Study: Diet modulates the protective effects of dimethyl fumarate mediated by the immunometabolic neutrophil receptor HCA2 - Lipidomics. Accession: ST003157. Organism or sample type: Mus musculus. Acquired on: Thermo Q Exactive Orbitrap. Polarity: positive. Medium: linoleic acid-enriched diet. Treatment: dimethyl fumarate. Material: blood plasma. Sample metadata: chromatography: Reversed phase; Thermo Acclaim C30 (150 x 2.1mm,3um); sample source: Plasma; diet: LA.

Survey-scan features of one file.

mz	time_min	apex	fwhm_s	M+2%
1148.822	16.44	9.4e5	13	-
563.538	16.44	4.9e5	11	-
429.372	16.44	3.2e5	24	-
645.616	16.44	2.8e5	16	-
465.393	16.48	4.9e6	13	-
1216.064	16.48	3.5e6	13	38
493.424	16.48	3.1e6	11	-
576.534	16.48	1.1e6	11	-
1342.075	16.48	5.4e5	11	-
835.666	16.48	4.2e5	11	-
680.653	16.48	4.1e5	11	-
607.390	16.48	2.0e5	11	-
772.658	16.48	1.9e5	32	-
612.607	16.54	4.3e6	11	10
841.716	16.54	3.3e6	14	17
703.527	16.54	2.4e6	14	15
577.516	16.54	2.1e6	16	-
824.646	16.54	1.5e6	27	-
264.268	16.54	5.6e5	11	-
1182.792	16.54	1.9e5	14	-
760.621	16.57	7.6e6	11	12
1335.174	16.57	7.3e6	15	45
495.440	16.57	6.1e6	11	-
521.456	16.57	4.6e6	11	-
1318.232	16.57	3.8e6	11	47
803.700	16.57	3.0e6	14	15
744.592	16.57	2.7e6	11	16
727.566	16.57	2.4e6	11	-
619.602	16.57	2.3e6	11	-
850.665	16.57	1.8e6	34	-
782.603	16.57	1.7e6	15	-
856.676	16.57	1.7e6	20	21
383.315	16.57	1.4e6	11	-
804.585	16.57	1.1e6	11	-
810.681	16.57	1.0e6	11	-
686.584	16.57	9.0e5	11	-
863.698	16.57	5.0e5	17	-
1398.163	16.57	4.5e5	21	-
707.678	16.57	4.5e5	11	-
723.624	16.57	3.6e5	11	-
